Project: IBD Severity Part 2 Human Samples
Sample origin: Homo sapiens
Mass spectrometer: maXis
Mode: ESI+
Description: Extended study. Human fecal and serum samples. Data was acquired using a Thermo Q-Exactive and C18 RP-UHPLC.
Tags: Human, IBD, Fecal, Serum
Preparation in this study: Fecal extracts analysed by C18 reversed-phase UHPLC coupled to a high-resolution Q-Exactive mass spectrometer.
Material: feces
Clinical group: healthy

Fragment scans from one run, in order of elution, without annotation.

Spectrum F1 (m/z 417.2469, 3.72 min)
| m/z | rel. int. |
|---|---|
| 395.147 | 69 |
| 374.249 | 81 |
| 321.185 | 106 |
| 295.161 | 95 |
| 294.156 | 193 |
| 293.148 | 159 |
| 265.165 | 111 |
| 254.101 | 64 |
| 249.156 | 161 |
| 221.138 | 114 |
| 180.101 | 228 |
| 177.114 | 351 |
| 168.102 | 77 |
| 166.090 | 122 |
| 157.060 | 65 |
| 144.077 | 337 |
| 134.089 | 117 |
| 133.086 | 999 |
| 124.079 | 135 |
| 102.068 | 86 |
| 89.060 | 709 |
| 87.045 | 80 |

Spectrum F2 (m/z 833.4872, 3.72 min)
| m/z | rel. int. |
|---|---|
| 831.330 | 327 |
| 812.482 | 404 |
| 753.125 | 263 |
| 663.767 | 327 |
| 592.141 | 295 |
| 561.636 | 259 |
| 557.178 | 313 |
| 497.236 | 272 |
| 492.405 | 272 |
| 394.224 | 259 |
| 389.169 | 286 |
| 361.173 | 409 |
| 357.097 | 327 |
| 346.131 | 259 |
| 303.172 | 359 |
| 272.079 | 277 |
| 233.077 | 318 |
| 230.153 | 286 |
| 180.100 | 381 |
| 177.111 | 336 |
| 135.003 | 277 |
| 133.088 | 999 |

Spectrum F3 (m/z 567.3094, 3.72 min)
| m/z | rel. int. |
|---|---|
| 565.792 | 141 |
| 565.358 | 170 |
| 565.286 | 430 |
| 565.233 | 169 |
| 564.791 | 455 |
| 564.289 | 999 |
| 527.189 | 212 |
| 526.176 | 98 |
| 513.260 | 93 |
| 479.105 | 107 |
| 469.177 | 101 |
| 433.192 | 93 |
| 387.192 | 93 |
| 369.110 | 93 |
| 305.183 | 147 |
| 303.170 | 216 |
| 181.107 | 109 |
| 180.102 | 501 |
| 177.111 | 148 |
| 147.114 | 130 |
| 133.087 | 251 |
| 89.061 | 96 |

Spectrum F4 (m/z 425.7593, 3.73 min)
| m/z | rel. int. |
|---|---|
| 424.178 | 197 |
| 403.707 | 263 |
| 403.211 | 179 |
| 301.119 | 251 |
| 300.132 | 261 |
| 299.169 | 154 |
| 281.158 | 154 |
| 280.164 | 181 |
| 262.127 | 213 |
| 200.073 | 162 |
| 196.084 | 174 |
| 188.103 | 156 |
| 180.102 | 475 |
| 177.110 | 176 |
| 168.102 | 229 |
| 166.092 | 337 |
| 144.079 | 315 |
| 137.060 | 187 |
| 133.087 | 999 |
| 126.091 | 154 |
| 89.059 | 594 |
| 84.080 | 249 |

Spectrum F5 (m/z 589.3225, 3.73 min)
| m/z | rel. int. |
|---|---|
| 587.311 | 374 |
| 587.250 | 353 |
| 587.173 | 223 |
| 586.796 | 557 |
| 586.309 | 999 |
| 586.239 | 489 |
| 503.830 | 235 |
| 488.193 | 303 |
| 440.242 | 238 |
| 403.147 | 241 |
| 376.181 | 238 |
| 347.155 | 452 |
| 332.144 | 232 |
| 305.154 | 281 |
| 303.171 | 232 |
| 229.156 | 393 |
| 181.104 | 353 |
| 180.100 | 529 |
| 177.113 | 247 |
| 137.059 | 266 |
| 133.088 | 421 |
| 113.059 | 263 |

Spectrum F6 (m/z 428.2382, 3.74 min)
| m/z | rel. int. |
|---|---|
| 426.225 | 422 |
| 426.164 | 208 |
| 425.723 | 462 |
| 425.220 | 999 |
| 404.209 | 196 |
| 303.133 | 182 |
| 275.078 | 153 |
| 263.051 | 145 |
| 247.126 | 139 |
| 181.040 | 143 |
| 180.102 | 347 |
| 177.110 | 178 |
| 166.089 | 184 |
| 165.088 | 153 |
| 144.077 | 204 |
| 139.051 | 137 |
| 134.098 | 180 |
| 133.086 | 642 |
| 129.103 | 151 |
| 89.059 | 315 |
| 84.080 | 182 |
| 72.079 | 184 |

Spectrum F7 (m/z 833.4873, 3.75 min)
| m/z | rel. int. |
|---|---|
| 830.328 | 573 |
| 829.422 | 532 |
| 808.758 | 524 |
| 713.165 | 483 |
| 529.172 | 524 |
| 303.172 | 999 |
| 252.931 | 483 |
| 213.118 | 483 |
| 180.104 | 860 |

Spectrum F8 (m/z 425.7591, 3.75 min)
| m/z | rel. int. |
|---|---|
| 424.206 | 321 |
| 423.202 | 471 |
| 406.120 | 283 |
| 381.073 | 271 |
| 369.124 | 337 |
| 342.133 | 283 |
| 303.133 | 254 |
| 302.125 | 316 |
| 301.118 | 845 |
| 300.134 | 437 |
| 293.150 | 275 |
| 225.085 | 391 |
| 222.076 | 279 |
| 210.114 | 454 |
| 180.102 | 999 |
| 168.104 | 262 |
| 166.090 | 262 |
| 144.077 | 371 |
| 137.058 | 308 |
| 133.086 | 679 |
| 110.069 | 291 |
| 89.060 | 346 |

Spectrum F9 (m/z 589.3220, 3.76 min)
| m/z | rel. int. |
|---|---|
| 587.308 | 646 |
| 587.235 | 209 |
| 586.800 | 930 |
| 586.310 | 999 |
| 568.262 | 138 |
| 543.294 | 190 |
| 503.168 | 126 |
| 496.224 | 124 |
| 481.206 | 142 |
| 451.156 | 133 |
| 437.237 | 229 |
| 331.174 | 185 |
| 330.060 | 124 |
| 305.188 | 137 |
| 304.170 | 137 |
| 301.192 | 167 |
| 290.074 | 158 |
| 212.090 | 130 |
| 195.124 | 170 |
| 180.101 | 417 |
| 133.087 | 474 |
| 89.059 | 401 |

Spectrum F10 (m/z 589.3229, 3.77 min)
| m/z | rel. int. |
|---|---|
| 587.797 | 115 |
| 587.303 | 322 |
| 587.217 | 114 |
| 586.802 | 517 |
| 586.304 | 999 |
| 567.268 | 74 |
| 525.158 | 71 |
| 444.213 | 72 |
| 441.248 | 67 |
| 433.197 | 80 |
| 393.206 | 154 |
| 305.182 | 125 |
| 290.083 | 79 |
| 280.094 | 68 |
| 199.095 | 116 |
| 195.124 | 71 |
| 180.100 | 327 |
| 177.112 | 152 |
| 166.087 | 69 |
| 133.087 | 294 |
| 99.042 | 68 |
| 89.059 | 163 |

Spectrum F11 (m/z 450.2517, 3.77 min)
| m/z | rel. int. |
|---|---|
| 448.239 | 495 |
| 447.738 | 654 |
| 447.234 | 999 |
| 414.099 | 143 |
| 361.145 | 103 |
| 359.119 | 110 |
| 327.126 | 144 |
| 326.116 | 177 |
| 295.108 | 103 |
| 256.137 | 101 |
| 232.123 | 123 |
| 221.139 | 154 |
| 188.101 | 290 |
| 180.099 | 230 |
| 177.111 | 344 |
| 166.091 | 314 |
| 161.099 | 107 |
| 144.073 | 174 |
| 133.086 | 688 |
| 120.081 | 101 |
| 89.058 | 348 |
| 86.095 | 133 |

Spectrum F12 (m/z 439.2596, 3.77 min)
| m/z | rel. int. |
|---|---|
| 437.220 | 94 |
| 338.002 | 86 |
| 314.140 | 104 |
| 312.142 | 78 |
| 265.164 | 75 |
| 245.078 | 83 |
| 221.137 | 120 |
| 188.103 | 121 |
| 181.103 | 71 |
| 180.103 | 176 |
| 178.113 | 110 |
| 177.111 | 421 |
| 173.129 | 74 |
| 166.090 | 248 |
| 162.091 | 95 |
| 144.075 | 191 |
| 133.086 | 999 |
| 124.080 | 97 |
| 122.062 | 87 |
| 102.068 | 109 |
| 89.060 | 590 |
| 80.056 | 79 |

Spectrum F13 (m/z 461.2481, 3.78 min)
| m/z | rel. int. |
|---|---|
| 459.281 | 47 |
| 458.283 | 159 |
| 441.157 | 36 |
| 423.203 | 32 |
| 415.307 | 107 |
| 414.301 | 248 |
| 370.274 | 67 |
| 307.046 | 36 |
| 268.100 | 36 |
| 231.060 | 31 |
| 181.107 | 130 |
| 180.101 | 999 |
| 167.082 | 35 |
| 162.090 | 33 |
| 157.064 | 70 |
| 150.131 | 32 |
| 149.073 | 42 |
| 138.092 | 34 |
| 123.044 | 33 |
| 120.078 | 46 |
| 119.086 | 44 |
| 95.059 | 39 |

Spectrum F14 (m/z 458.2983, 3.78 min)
| m/z | rel. int. |
|---|---|
| 415.298 | 99 |
| 414.298 | 389 |
| 396.290 | 74 |
| 376.188 | 38 |
| 371.284 | 53 |
| 321.108 | 38 |
| 317.097 | 44 |
| 309.119 | 42 |
| 264.104 | 51 |
| 210.118 | 72 |
| 181.105 | 93 |
| 180.102 | 999 |
| 167.081 | 40 |
| 165.066 | 36 |
| 159.113 | 39 |
| 157.061 | 62 |
| 139.049 | 65 |
| 138.093 | 66 |
| 126.092 | 95 |
| 120.080 | 48 |
| 111.056 | 36 |
| 86.095 | 83 |

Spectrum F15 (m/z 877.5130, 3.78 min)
| m/z | rel. int. |
|---|---|
| 875.429 | 785 |
| 873.439 | 693 |
| 771.117 | 683 |
| 522.312 | 642 |
| 507.235 | 591 |
| 411.110 | 611 |
| 398.123 | 815 |
| 338.201 | 611 |
| 333.178 | 785 |
| 305.184 | 693 |
| 303.167 | 703 |
| 301.157 | 765 |
| 245.114 | 805 |
| 181.099 | 662 |
| 178.115 | 703 |
| 133.084 | 999 |

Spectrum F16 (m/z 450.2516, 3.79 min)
| m/z | rel. int. |
|---|---|
| 448.250 | 233 |
| 447.739 | 870 |
| 447.235 | 999 |
| 447.162 | 136 |
| 365.143 | 133 |
| 343.143 | 150 |
| 327.134 | 253 |
| 326.131 | 264 |
| 261.114 | 138 |
| 252.089 | 138 |
| 215.070 | 133 |
| 208.100 | 147 |
| 188.104 | 232 |
| 181.107 | 256 |
| 180.104 | 640 |
| 166.088 | 255 |
| 144.076 | 311 |
| 133.085 | 488 |
| 104.052 | 182 |
| 89.060 | 214 |
| 86.096 | 221 |
| 83.087 | 148 |

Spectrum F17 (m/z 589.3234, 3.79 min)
| m/z | rel. int. |
|---|---|
| 587.813 | 189 |
| 587.303 | 290 |
| 586.802 | 590 |
| 586.302 | 999 |
| 586.203 | 230 |
| 586.082 | 173 |
| 569.221 | 218 |
| 531.253 | 222 |
| 475.171 | 179 |
| 346.163 | 158 |
| 305.186 | 302 |
| 305.157 | 232 |
| 301.159 | 199 |
| 278.151 | 162 |
| 263.133 | 275 |
| 210.110 | 177 |
| 180.102 | 547 |
| 155.072 | 224 |
| 133.087 | 908 |
| 125.029 | 208 |
| 116.068 | 154 |
| 89.060 | 522 |

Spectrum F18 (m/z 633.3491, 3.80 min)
| m/z | rel. int. |
|---|---|
| 631.834 | 218 |
| 631.313 | 190 |
| 631.259 | 135 |
| 631.211 | 98 |
| 630.828 | 345 |
| 630.319 | 482 |
| 630.240 | 102 |
| 545.455 | 107 |
| 526.173 | 108 |
| 512.235 | 205 |
| 511.234 | 147 |
| 510.222 | 162 |
| 437.242 | 95 |
| 391.090 | 95 |
| 344.171 | 130 |
| 343.166 | 999 |
| 261.122 | 104 |
| 181.098 | 95 |
| 180.100 | 288 |
| 166.085 | 96 |
| 133.085 | 187 |
| 89.058 | 103 |

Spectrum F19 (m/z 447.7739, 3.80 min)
| m/z | rel. int. |
|---|---|
| 445.189 | 275 |
| 431.122 | 265 |
| 430.650 | 194 |
| 429.262 | 228 |
| 428.228 | 356 |
| 411.111 | 200 |
| 377.152 | 250 |
| 366.125 | 231 |
| 323.088 | 269 |
| 309.101 | 222 |
| 272.128 | 219 |
| 240.111 | 215 |
| 202.089 | 275 |
| 189.045 | 215 |
| 188.107 | 265 |
| 180.102 | 999 |
| 171.118 | 237 |
| 151.069 | 200 |
| 133.085 | 312 |
| 126.091 | 253 |
| 101.069 | 197 |
| 89.058 | 262 |

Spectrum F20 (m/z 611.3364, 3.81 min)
| m/z | rel. int. |
|---|---|
| 609.820 | 133 |
| 609.321 | 508 |
| 609.252 | 107 |
| 608.912 | 90 |
| 608.817 | 593 |
| 608.317 | 999 |
| 600.332 | 74 |
| 470.265 | 64 |
| 469.253 | 75 |
| 463.252 | 64 |
| 437.239 | 78 |
| 393.209 | 79 |
| 305.181 | 74 |
| 261.132 | 116 |
| 243.125 | 85 |
| 217.111 | 63 |
| 181.107 | 82 |
| 180.099 | 127 |
| 177.111 | 118 |
| 133.087 | 297 |
| 89.061 | 182 |
| 87.045 | 113 |

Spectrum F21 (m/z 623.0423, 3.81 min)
| m/z | rel. int. |
|---|---|
| 558.016 | 302 |
| 541.008 | 128 |
| 540.006 | 999 |
| 477.990 | 348 |
| 475.993 | 160 |
| 457.978 | 62 |
| 455.990 | 135 |
| 415.976 | 111 |
| 413.974 | 113 |
| 393.971 | 157 |
| 351.964 | 56 |
| 331.954 | 84 |
| 291.940 | 60 |
| 180.104 | 48 |

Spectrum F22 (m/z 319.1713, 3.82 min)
| m/z | rel. int. |
|---|---|
| 285.157 | 62 |
| 237.140 | 56 |
| 196.100 | 57 |
| 195.086 | 93 |
| 194.079 | 427 |
| 177.073 | 73 |
| 176.069 | 81 |
| 166.084 | 479 |
| 150.094 | 58 |
| 149.081 | 161 |
| 148.076 | 999 |
| 138.091 | 122 |
| 136.076 | 117 |
| 134.060 | 249 |
| 130.067 | 70 |
| 124.074 | 63 |
| 122.058 | 54 |
| 120.081 | 117 |
| 106.066 | 135 |
| 93.070 | 106 |
| 79.054 | 74 |
| 77.039 | 63 |

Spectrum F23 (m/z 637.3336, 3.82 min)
| m/z | rel. int. |
|---|---|
| 635.302 | 21 |
| 634.345 | 19 |
| 633.840 | 32 |
| 514.254 | 11 |
| 513.241 | 52 |
| 512.238 | 160 |
| 471.263 | 13 |
| 470.260 | 77 |
| 469.256 | 252 |
| 468.249 | 32 |
| 346.181 | 32 |
| 345.176 | 202 |
| 344.173 | 999 |
| 343.166 | 414 |
| 271.146 | 12 |
| 180.102 | 16 |

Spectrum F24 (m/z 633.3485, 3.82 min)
| m/z | rel. int. |
|---|---|
| 631.823 | 59 |
| 631.357 | 72 |
| 631.229 | 55 |
| 630.830 | 157 |
| 630.329 | 219 |
| 513.241 | 62 |
| 512.237 | 642 |
| 511.223 | 65 |
| 470.263 | 129 |
| 469.255 | 999 |
| 468.248 | 203 |
| 345.174 | 117 |
| 345.138 | 48 |
| 344.173 | 958 |
| 343.167 | 537 |
| 327.199 | 47 |
| 305.186 | 40 |
| 274.138 | 43 |
| 263.147 | 55 |
| 177.112 | 64 |
| 133.083 | 152 |
| 89.059 | 41 |

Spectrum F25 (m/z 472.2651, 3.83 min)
| m/z | rel. int. |
|---|---|
| 470.748 | 159 |
| 470.248 | 667 |
| 470.193 | 169 |
| 469.753 | 697 |
| 469.248 | 999 |
| 452.141 | 163 |
| 447.238 | 157 |
| 345.178 | 508 |
| 339.091 | 177 |
| 328.661 | 161 |
| 232.147 | 151 |
| 188.101 | 201 |
| 188.071 | 155 |
| 181.106 | 203 |
| 180.102 | 475 |
| 177.111 | 143 |
| 166.091 | 662 |
| 156.077 | 147 |
| 144.078 | 153 |
| 133.083 | 387 |
| 129.103 | 298 |
| 89.060 | 199 |

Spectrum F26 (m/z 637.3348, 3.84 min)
| m/z | rel. int. |
|---|---|
| 634.844 | 14 |
| 634.344 | 38 |
| 633.839 | 62 |
| 633.337 | 11 |
| 513.243 | 48 |
| 512.240 | 168 |
| 510.227 | 11 |
| 471.266 | 13 |
| 470.263 | 78 |
| 469.257 | 176 |
| 468.247 | 19 |
| 346.178 | 23 |
| 345.177 | 222 |
| 344.173 | 999 |
| 343.166 | 343 |
| 271.143 | 14 |
| 180.103 | 18 |

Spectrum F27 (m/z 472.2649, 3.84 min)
| m/z | rel. int. |
|---|---|
| 470.253 | 383 |
| 469.756 | 810 |
| 469.247 | 999 |
| 465.122 | 228 |
| 448.103 | 235 |
| 447.157 | 194 |
| 447.097 | 388 |
| 409.275 | 189 |
| 389.105 | 207 |
| 383.081 | 186 |
| 345.177 | 515 |
| 331.120 | 246 |
| 327.170 | 212 |
| 229.048 | 207 |
| 196.095 | 207 |
| 188.102 | 334 |
| 180.101 | 872 |
| 177.116 | 427 |
| 166.088 | 556 |
| 156.077 | 243 |
| 144.081 | 186 |
| 133.087 | 484 |

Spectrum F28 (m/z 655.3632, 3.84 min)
| m/z | rel. int. |
|---|---|
| 653.346 | 497 |
| 653.187 | 283 |
| 652.844 | 455 |
| 652.344 | 999 |
| 652.266 | 342 |
| 652.195 | 172 |
| 634.334 | 153 |
| 623.194 | 168 |
| 620.277 | 215 |
| 596.197 | 255 |
| 595.191 | 374 |
| 495.215 | 187 |
| 426.270 | 174 |
| 395.193 | 145 |
| 349.179 | 157 |
| 329.066 | 278 |
| 305.187 | 161 |
| 293.184 | 153 |
| 274.081 | 159 |
| 180.102 | 295 |
| 166.086 | 191 |
| 133.084 | 349 |

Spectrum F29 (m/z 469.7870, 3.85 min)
| m/z | rel. int. |
|---|---|
| 468.251 | 331 |
| 468.190 | 70 |
| 467.290 | 45 |
| 467.206 | 46 |
| 448.112 | 62 |
| 447.100 | 238 |
| 435.101 | 66 |
| 429.080 | 158 |
| 422.300 | 79 |
| 419.097 | 83 |
| 347.145 | 49 |
| 345.177 | 192 |
| 345.127 | 44 |
| 344.174 | 797 |
| 343.163 | 68 |
| 325.115 | 52 |
| 305.185 | 131 |
| 303.175 | 49 |
| 180.101 | 307 |
| 156.076 | 999 |
| 110.072 | 130 |
| 110.054 | 53 |

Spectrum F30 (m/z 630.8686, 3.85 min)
| m/z | rel. int. |
|---|---|
| 629.252 | 527 |
| 628.181 | 352 |
| 627.327 | 496 |
| 622.349 | 462 |
| 620.263 | 274 |
| 525.287 | 287 |
| 515.255 | 243 |
| 510.235 | 277 |
| 467.140 | 263 |
| 461.112 | 239 |
| 437.246 | 373 |
| 328.124 | 239 |
| 316.141 | 243 |
| 303.173 | 260 |
| 261.131 | 284 |
| 240.154 | 455 |
| 221.138 | 291 |
| 180.103 | 999 |
| 177.112 | 766 |
| 177.056 | 397 |
| 133.086 | 972 |
| 89.060 | 756 |

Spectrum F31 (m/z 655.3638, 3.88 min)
| m/z | rel. int. |
|---|---|
| 653.848 | 180 |
| 653.345 | 424 |
| 653.263 | 138 |
| 652.842 | 646 |
| 652.342 | 999 |
| 652.221 | 133 |
| 644.870 | 185 |
| 595.233 | 122 |
| 527.200 | 117 |
| 333.061 | 156 |
| 331.179 | 125 |
| 323.164 | 122 |
| 311.079 | 200 |
| 305.150 | 152 |
| 303.170 | 140 |
| 283.174 | 117 |
| 267.176 | 121 |
| 243.127 | 108 |
| 180.100 | 125 |
| 177.112 | 242 |
| 133.087 | 519 |
| 89.061 | 315 |

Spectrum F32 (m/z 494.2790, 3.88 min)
| m/z | rel. int. |
|---|---|
| 492.257 | 370 |
| 492.215 | 316 |
| 492.141 | 431 |
| 491.769 | 690 |
| 491.307 | 391 |
| 491.256 | 904 |
| 474.160 | 224 |
| 464.783 | 224 |
| 427.178 | 248 |
| 408.110 | 231 |
| 371.111 | 279 |
| 341.101 | 248 |
| 333.066 | 272 |
| 311.078 | 615 |
| 213.161 | 245 |
| 184.073 | 639 |
| 180.103 | 999 |
| 177.111 | 398 |
| 168.104 | 442 |
| 166.091 | 408 |
| 144.078 | 323 |
| 133.085 | 425 |

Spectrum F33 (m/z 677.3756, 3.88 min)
| m/z | rel. int. |
|---|---|
| 675.367 | 631 |
| 675.275 | 330 |
| 674.854 | 687 |
| 674.353 | 999 |
| 674.244 | 524 |
| 614.227 | 249 |
| 473.228 | 416 |
| 463.249 | 330 |
| 393.203 | 271 |
| 371.233 | 431 |
| 369.223 | 301 |
| 365.159 | 286 |
| 355.041 | 293 |
| 333.065 | 375 |
| 327.200 | 360 |
| 311.084 | 598 |
| 305.188 | 616 |
| 294.183 | 271 |
| 180.105 | 602 |
| 177.113 | 576 |
| 133.085 | 813 |
| 89.062 | 939 |

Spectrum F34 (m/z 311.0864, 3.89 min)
| m/z | rel. int. |
|---|---|
| 245.103 | 63 |
| 230.080 | 40 |
| 218.023 | 52 |
| 173.058 | 149 |
| 157.079 | 59 |
| 157.049 | 30 |
| 156.077 | 999 |
| 156.011 | 252 |
| 155.069 | 46 |
| 154.061 | 152 |
| 141.053 | 80 |
| 127.050 | 56 |
| 126.065 | 27 |
| 124.050 | 31 |
| 110.060 | 36 |
| 109.047 | 44 |
| 108.044 | 726 |
| 99.055 | 36 |
| 93.054 | 33 |
| 92.049 | 415 |
| 80.049 | 38 |
| 65.038 | 64 |

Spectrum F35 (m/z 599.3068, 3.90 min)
| m/z | rel. int. |
|---|---|
| 556.302 | 163 |
| 555.307 | 631 |
| 553.294 | 999 |
| 537.298 | 335 |
| 493.282 | 203 |
| 492.275 | 477 |
| 474.270 | 159 |
| 375.177 | 353 |
| 357.170 | 245 |
| 325.193 | 201 |
| 315.165 | 179 |
| 289.156 | 514 |
| 285.144 | 161 |
| 228.137 | 295 |
| 226.124 | 191 |
| 223.146 | 186 |
| 197.128 | 184 |
| 195.118 | 249 |
| 180.103 | 331 |
| 134.095 | 177 |
| 130.084 | 210 |
| 84.080 | 184 |

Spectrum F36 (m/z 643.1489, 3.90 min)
| m/z | rel. int. |
|---|---|
| 624.242 | 25 |
| 481.263 | 46 |
| 457.023 | 26 |
| 437.244 | 34 |
| 395.153 | 28 |
| 393.207 | 56 |
| 349.183 | 34 |
| 335.058 | 65 |
| 334.067 | 199 |
| 333.062 | 999 |
| 303.168 | 47 |
| 301.118 | 27 |
| 290.108 | 29 |
| 289.153 | 30 |
| 261.133 | 58 |
| 229.158 | 27 |
| 217.104 | 26 |
| 180.099 | 72 |
| 134.093 | 29 |
| 133.087 | 35 |
| 89.059 | 77 |
| 87.043 | 25 |

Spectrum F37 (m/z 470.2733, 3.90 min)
| m/z | rel. int. |
|---|---|
| 468.304 | 251 |
| 450.297 | 38 |
| 422.301 | 48 |
| 346.182 | 166 |
| 346.136 | 37 |
| 345.180 | 876 |
| 344.172 | 170 |
| 343.166 | 43 |
| 303.172 | 39 |
| 285.159 | 109 |
| 181.102 | 54 |
| 180.101 | 167 |
| 178.088 | 37 |
| 167.092 | 47 |
| 166.085 | 154 |
| 157.079 | 130 |
| 156.076 | 728 |
| 134.094 | 36 |
| 126.092 | 70 |
| 110.071 | 999 |
| 83.085 | 86 |
| 83.062 | 52 |

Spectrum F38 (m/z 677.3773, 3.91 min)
| m/z | rel. int. |
|---|---|
| 675.859 | 248 |
| 675.362 | 525 |
| 675.303 | 187 |
| 675.269 | 189 |
| 674.859 | 631 |
| 674.358 | 999 |
| 663.672 | 176 |
| 582.219 | 178 |
| 498.146 | 272 |
| 437.235 | 168 |
| 399.137 | 165 |
| 393.210 | 268 |
| 349.177 | 157 |
| 327.204 | 261 |
| 283.178 | 231 |
| 243.121 | 211 |
| 239.146 | 189 |
| 180.103 | 213 |
| 177.111 | 350 |
| 155.072 | 170 |
| 133.085 | 592 |
| 89.061 | 335 |

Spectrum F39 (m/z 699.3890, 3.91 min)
| m/z | rel. int. |
|---|---|
| 697.862 | 212 |
| 697.348 | 402 |
| 696.882 | 478 |
| 696.364 | 999 |
| 696.197 | 131 |
| 692.249 | 124 |
| 688.896 | 129 |
| 678.093 | 124 |
| 624.577 | 109 |
| 611.340 | 404 |
| 609.327 | 240 |
| 525.286 | 157 |
| 521.141 | 119 |
| 484.239 | 121 |
| 416.689 | 122 |
| 351.196 | 108 |
| 303.168 | 134 |
| 180.103 | 121 |
| 177.115 | 290 |
| 166.086 | 126 |
| 133.088 | 197 |
| 89.061 | 187 |

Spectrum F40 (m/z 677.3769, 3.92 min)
| m/z | rel. int. |
|---|---|
| 675.356 | 532 |
| 675.240 | 142 |
| 674.856 | 823 |
| 674.355 | 999 |
| 666.381 | 242 |
| 543.332 | 128 |
| 481.263 | 158 |
| 437.237 | 151 |
| 404.223 | 216 |
| 403.106 | 130 |
| 393.206 | 122 |
| 373.153 | 159 |
| 349.182 | 185 |
| 305.155 | 246 |
| 270.122 | 122 |
| 265.136 | 147 |
| 261.137 | 153 |
| 199.099 | 131 |
| 180.100 | 168 |
| 177.110 | 239 |
| 133.085 | 886 |
| 89.060 | 312 |

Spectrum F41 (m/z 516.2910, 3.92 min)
| m/z | rel. int. |
|---|---|
| 514.275 | 299 |
| 514.219 | 328 |
| 514.174 | 233 |
| 513.778 | 302 |
| 513.270 | 907 |
| 500.336 | 227 |
| 480.146 | 249 |
| 432.159 | 249 |
| 419.189 | 296 |
| 395.105 | 227 |
| 393.166 | 280 |
| 353.120 | 239 |
| 337.106 | 249 |
| 305.189 | 271 |
| 293.188 | 391 |
| 274.103 | 227 |
| 180.102 | 999 |
| 168.103 | 347 |
| 166.088 | 359 |
| 144.076 | 268 |
| 126.092 | 362 |
| 89.059 | 230 |

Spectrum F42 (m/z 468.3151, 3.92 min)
| m/z | rel. int. |
|---|---|
| 468.309 | 136 |
| 385.056 | 32 |
| 347.185 | 30 |
| 346.182 | 154 |
| 345.179 | 999 |
| 344.178 | 53 |
| 303.168 | 70 |
| 301.155 | 55 |
| 286.165 | 37 |
| 285.163 | 93 |
| 272.151 | 33 |
| 180.104 | 205 |
| 178.086 | 34 |
| 166.085 | 132 |
| 161.064 | 38 |
| 157.078 | 32 |
| 156.077 | 395 |
| 126.092 | 75 |
| 111.053 | 61 |
| 110.071 | 405 |
| 84.086 | 49 |
| 83.085 | 55 |

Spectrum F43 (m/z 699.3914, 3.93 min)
| m/z | rel. int. |
|---|---|
| 697.363 | 695 |
| 697.271 | 677 |
| 696.862 | 354 |
| 696.392 | 363 |
| 696.229 | 440 |
| 683.924 | 318 |
| 644.000 | 318 |
| 611.351 | 813 |
| 487.263 | 513 |
| 486.260 | 999 |
| 404.206 | 350 |
| 371.691 | 295 |
| 371.112 | 295 |
| 331.176 | 318 |
| 283.175 | 559 |
| 279.145 | 440 |
| 239.158 | 318 |
| 201.114 | 350 |
| 180.100 | 709 |
| 177.109 | 509 |
| 133.087 | 563 |
| 89.058 | 990 |

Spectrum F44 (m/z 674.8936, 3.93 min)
| m/z | rel. int. |
|---|---|
| 673.329 | 348 |
| 673.285 | 384 |
| 673.193 | 302 |
| 534.252 | 292 |
| 491.088 | 295 |
| 481.259 | 320 |
| 447.215 | 252 |
| 437.243 | 366 |
| 415.260 | 284 |
| 404.206 | 395 |
| 375.193 | 274 |
| 349.185 | 235 |
| 303.173 | 466 |
| 303.141 | 277 |
| 243.179 | 295 |
| 243.128 | 267 |
| 199.094 | 523 |
| 180.102 | 629 |
| 177.114 | 736 |
| 175.097 | 412 |
| 133.085 | 917 |
| 89.060 | 999 |

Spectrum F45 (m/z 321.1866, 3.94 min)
| m/z | rel. int. |
|---|---|
| 225.046 | 36 |
| 196.095 | 89 |
| 178.085 | 135 |
| 169.105 | 43 |
| 168.101 | 330 |
| 166.086 | 41 |
| 151.093 | 98 |
| 150.091 | 547 |
| 148.077 | 64 |
| 137.081 | 41 |
| 136.076 | 703 |
| 134.097 | 60 |
| 134.059 | 66 |
| 126.090 | 157 |
| 122.096 | 93 |
| 119.083 | 35 |
| 109.084 | 98 |
| 108.081 | 999 |
| 107.073 | 31 |
| 106.064 | 28 |
| 84.086 | 34 |
| 83.085 | 201 |

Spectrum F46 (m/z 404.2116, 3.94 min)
| m/z | rel. int. |
|---|---|
| 397.005 | 27 |
| 346.186 | 30 |
| 345.180 | 141 |
| 344.183 | 999 |
| 286.156 | 33 |
| 254.066 | 28 |
| 229.070 | 29 |
| 223.115 | 28 |
| 192.036 | 44 |
| 180.103 | 55 |
| 162.089 | 32 |
| 160.080 | 28 |
| 148.120 | 36 |
| 147.116 | 61 |
| 120.080 | 58 |
| 108.081 | 45 |
| 84.081 | 53 |

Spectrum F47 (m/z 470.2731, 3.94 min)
| m/z | rel. int. |
|---|---|
| 468.307 | 92 |
| 422.302 | 35 |
| 347.188 | 55 |
| 346.185 | 178 |
| 346.130 | 45 |
| 345.181 | 999 |
| 344.170 | 63 |
| 328.116 | 32 |
| 285.163 | 46 |
| 273.144 | 20 |
| 272.155 | 25 |
| 271.147 | 32 |
| 180.102 | 69 |
| 167.090 | 20 |
| 166.083 | 105 |
| 156.077 | 192 |
| 126.090 | 55 |
| 124.071 | 23 |
| 110.070 | 174 |
| 108.080 | 22 |
| 86.095 | 29 |
| 83.086 | 36 |

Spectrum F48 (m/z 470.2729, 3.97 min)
| m/z | rel. int. |
|---|---|
| 468.307 | 376 |
| 422.305 | 115 |
| 346.186 | 237 |
| 346.131 | 124 |
| 345.179 | 999 |
| 344.177 | 65 |
| 328.119 | 71 |
| 301.155 | 229 |
| 285.156 | 64 |
| 277.105 | 61 |
| 257.159 | 83 |
| 213.120 | 76 |
| 181.106 | 69 |
| 180.103 | 213 |
| 166.086 | 193 |
| 157.057 | 87 |
| 156.077 | 387 |
| 149.014 | 71 |
| 121.083 | 60 |
| 110.071 | 409 |
| 84.079 | 65 |
| 83.085 | 101 |

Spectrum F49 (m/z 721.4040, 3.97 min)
| m/z | rel. int. |
|---|---|
| 719.887 | 157 |
| 719.377 | 427 |
| 719.305 | 183 |
| 718.884 | 518 |
| 718.382 | 654 |
| 717.421 | 162 |
| 698.198 | 157 |
| 598.301 | 162 |
| 595.342 | 216 |
| 560.236 | 183 |
| 553.305 | 172 |
| 507.175 | 183 |
| 438.256 | 178 |
| 415.221 | 160 |
| 349.190 | 154 |
| 327.198 | 260 |
| 264.102 | 178 |
| 261.129 | 247 |
| 177.112 | 314 |
| 133.085 | 999 |
| 117.090 | 167 |
| 89.059 | 324 |

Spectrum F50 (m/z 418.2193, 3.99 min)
| m/z | rel. int. |
|---|---|
| 416.316 | 173 |
| 296.146 | 24 |
| 295.143 | 250 |
| 294.136 | 999 |
| 279.109 | 36 |
| 250.136 | 24 |
| 249.138 | 52 |
| 236.125 | 28 |
| 235.123 | 104 |
| 234.113 | 33 |
| 233.107 | 30 |
| 232.113 | 20 |
| 220.100 | 40 |
| 219.092 | 38 |
| 206.114 | 32 |
| 181.107 | 22 |
| 180.102 | 59 |
| 161.097 | 25 |
| 144.083 | 21 |
| 130.087 | 21 |
| 120.082 | 49 |
| 70.065 | 24 |

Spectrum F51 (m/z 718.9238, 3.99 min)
| m/z | rel. int. |
|---|---|
| 717.315 | 476 |
| 717.199 | 411 |
| 716.347 | 395 |
| 716.282 | 614 |
| 716.225 | 385 |
| 708.841 | 321 |
| 705.231 | 363 |
| 685.190 | 497 |
| 683.389 | 395 |
| 632.157 | 347 |
| 599.231 | 358 |
| 551.355 | 342 |
| 525.278 | 411 |
| 393.215 | 583 |
| 371.235 | 321 |
| 327.168 | 449 |
| 261.120 | 401 |
| 252.126 | 353 |
| 180.112 | 358 |
| 177.116 | 556 |
| 133.086 | 523 |
| 89.059 | 999 |

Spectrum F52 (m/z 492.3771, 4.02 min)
| m/z | rel. int. |
|---|---|
| 476.365 | 91 |
| 475.361 | 415 |
| 474.357 | 999 |
| 462.159 | 32 |
| 456.348 | 38 |
| 396.326 | 32 |
| 345.182 | 35 |
| 301.164 | 32 |
| 281.234 | 34 |
| 245.133 | 28 |
| 215.140 | 30 |
| 202.083 | 51 |
| 180.102 | 104 |
| 180.072 | 37 |
| 168.104 | 38 |
| 161.131 | 34 |
| 158.098 | 44 |
| 147.043 | 29 |
| 137.058 | 56 |
| 132.074 | 32 |
| 128.070 | 69 |
| 110.074 | 36 |

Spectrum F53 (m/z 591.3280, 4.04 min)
| m/z | rel. int. |
|---|---|
| 589.298 | 142 |
| 588.289 | 81 |
| 469.248 | 134 |
| 468.249 | 403 |
| 467.241 | 259 |
| 466.235 | 435 |
| 440.829 | 70 |
| 421.226 | 94 |
| 420.227 | 89 |
| 346.169 | 81 |
| 345.176 | 205 |
| 344.172 | 840 |
| 343.165 | 999 |
| 299.170 | 124 |
| 298.169 | 446 |
| 297.159 | 115 |
| 272.154 | 89 |
| 181.102 | 69 |
| 180.102 | 217 |
| 166.084 | 70 |
| 144.068 | 80 |
| 124.076 | 81 |

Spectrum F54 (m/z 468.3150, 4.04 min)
| m/z | rel. int. |
|---|---|
| 422.296 | 39 |
| 404.292 | 22 |
| 347.159 | 80 |
| 346.130 | 37 |
| 343.165 | 42 |
| 343.130 | 23 |
| 326.158 | 19 |
| 325.151 | 21 |
| 313.122 | 21 |
| 303.169 | 72 |
| 297.163 | 40 |
| 194.108 | 65 |
| 181.103 | 80 |
| 180.102 | 999 |
| 168.064 | 64 |
| 166.087 | 47 |
| 156.076 | 113 |
| 124.074 | 49 |
| 122.089 | 23 |
| 114.055 | 22 |
| 110.071 | 103 |
| 108.081 | 42 |

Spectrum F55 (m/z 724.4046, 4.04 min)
| m/z | rel. int. |
|---|---|
| 722.397 | 205 |
| 722.348 | 171 |
| 721.371 | 130 |
| 721.285 | 113 |
| 681.227 | 117 |
| 622.026 | 141 |
| 601.337 | 107 |
| 600.313 | 452 |
| 599.310 | 999 |
| 599.236 | 107 |
| 598.300 | 139 |
| 475.228 | 107 |
| 474.222 | 212 |
| 473.223 | 100 |
| 434.171 | 110 |
| 417.211 | 130 |
| 273.122 | 103 |
| 253.124 | 100 |
| 234.090 | 110 |
| 180.102 | 648 |
| 154.078 | 100 |
| 133.084 | 193 |

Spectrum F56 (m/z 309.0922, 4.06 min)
| m/z | rel. int. |
|---|---|
| 281.091 | 54 |
| 265.096 | 30 |
| 264.085 | 168 |
| 263.082 | 999 |
| 245.069 | 31 |
| 235.087 | 134 |
| 234.079 | 90 |
| 232.066 | 48 |
| 221.075 | 55 |
| 217.077 | 102 |
| 216.069 | 70 |
| 208.075 | 77 |
| 207.090 | 264 |
| 206.084 | 492 |
| 205.076 | 221 |
| 204.075 | 26 |
| 195.053 | 37 |
| 192.069 | 45 |
| 190.070 | 23 |
| 183.053 | 35 |
| 181.083 | 22 |
| 180.080 | 81 |

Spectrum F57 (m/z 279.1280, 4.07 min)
| m/z | rel. int. |
|---|---|
| 261.113 | 108 |
| 233.073 | 43 |
| 193.062 | 41 |
| 169.097 | 52 |
| 150.059 | 118 |
| 149.059 | 762 |
| 143.088 | 42 |
| 136.052 | 68 |
| 132.057 | 141 |
| 131.052 | 324 |
| 121.065 | 141 |
| 117.070 | 77 |
| 115.053 | 58 |
| 107.047 | 48 |
| 106.078 | 101 |
| 105.069 | 999 |
| 104.063 | 60 |
| 103.054 | 280 |
| 93.071 | 62 |
| 84.959 | 53 |
| 79.054 | 143 |

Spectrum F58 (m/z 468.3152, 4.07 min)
| m/z | rel. int. |
|---|---|
| 468.309 | 91 |
| 360.103 | 29 |
| 347.160 | 75 |
| 346.151 | 36 |
| 345.144 | 189 |
| 344.168 | 51 |
| 303.171 | 104 |
| 295.148 | 36 |
| 255.905 | 30 |
| 233.095 | 30 |
| 229.132 | 29 |
| 181.106 | 79 |
| 180.102 | 999 |
| 180.073 | 37 |
| 156.075 | 71 |
| 148.072 | 33 |
| 126.091 | 42 |
| 124.075 | 35 |
| 121.090 | 38 |
| 120.079 | 33 |
| 110.070 | 72 |
| 108.081 | 44 |

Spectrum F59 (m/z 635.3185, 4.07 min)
| m/z | rel. int. |
|---|---|
| 591.231 | 39 |
| 542.291 | 39 |
| 518.995 | 38 |
| 511.229 | 238 |
| 510.223 | 999 |
| 489.216 | 41 |
| 465.220 | 42 |
| 455.221 | 48 |
| 419.216 | 41 |
| 344.174 | 118 |
| 344.138 | 47 |
| 343.131 | 180 |
| 340.183 | 44 |
| 305.181 | 43 |
| 301.098 | 41 |
| 270.185 | 95 |
| 255.106 | 42 |
| 250.109 | 38 |
| 227.103 | 74 |
| 180.103 | 59 |
| 159.092 | 71 |
| 129.105 | 49 |

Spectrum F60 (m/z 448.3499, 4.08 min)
| m/z | rel. int. |
|---|---|
| 445.314 | 32 |
| 432.342 | 40 |
| 431.334 | 304 |
| 430.331 | 999 |
| 428.319 | 34 |
| 412.340 | 16 |
| 278.052 | 15 |
| 273.223 | 74 |
| 255.211 | 26 |
| 238.117 | 20 |
| 224.116 | 17 |
| 182.115 | 23 |
| 180.101 | 50 |
| 161.132 | 33 |
| 156.102 | 17 |
| 156.082 | 16 |
| 145.101 | 23 |
| 140.106 | 16 |
| 129.073 | 29 |
| 128.070 | 135 |
| 126.092 | 32 |
| 100.074 | 27 |

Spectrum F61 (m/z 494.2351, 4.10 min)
| m/z | rel. int. |
|---|---|
| 491.167 | 64 |
| 418.134 | 74 |
| 416.352 | 64 |
| 399.076 | 64 |
| 398.336 | 79 |
| 369.142 | 200 |
| 325.150 | 138 |
| 315.175 | 101 |
| 313.155 | 101 |
| 308.165 | 99 |
| 303.064 | 88 |
| 294.111 | 69 |
| 292.174 | 61 |
| 203.090 | 86 |
| 202.084 | 999 |
| 184.074 | 342 |
| 180.103 | 198 |
| 148.075 | 112 |
| 147.064 | 69 |
| 138.089 | 72 |
| 126.091 | 127 |
| 104.106 | 73 |

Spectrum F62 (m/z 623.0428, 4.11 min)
| m/z | rel. int. |
|---|---|
| 594.335 | 167 |
| 593.333 | 693 |
| 558.017 | 278 |
| 541.008 | 141 |
| 540.006 | 999 |
| 477.990 | 393 |
| 475.994 | 101 |
| 469.255 | 222 |
| 468.250 | 788 |
| 467.239 | 68 |
| 466.233 | 112 |
| 455.989 | 206 |
| 415.972 | 130 |
| 413.978 | 105 |
| 393.972 | 115 |
| 351.964 | 52 |
| 345.176 | 75 |
| 344.172 | 208 |
| 343.166 | 95 |
| 331.956 | 56 |
| 289.946 | 57 |
| 180.101 | 91 |

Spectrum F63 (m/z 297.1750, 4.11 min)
| m/z | rel. int. |
|---|---|
| 285.158 | 999 |
| 284.154 | 119 |
| 283.149 | 141 |
| 271.143 | 344 |
| 226.036 | 139 |
| 225.136 | 223 |
| 225.082 | 126 |
| 212.127 | 139 |
| 211.126 | 417 |
| 194.091 | 111 |
| 181.103 | 121 |
| 180.105 | 132 |
| 179.092 | 156 |
| 168.100 | 107 |
| 164.071 | 156 |
| 160.998 | 104 |
| 136.074 | 179 |
| 126.091 | 563 |
| 125.087 | 149 |
| 124.076 | 508 |
| 106.063 | 99 |
| 83.084 | 387 |
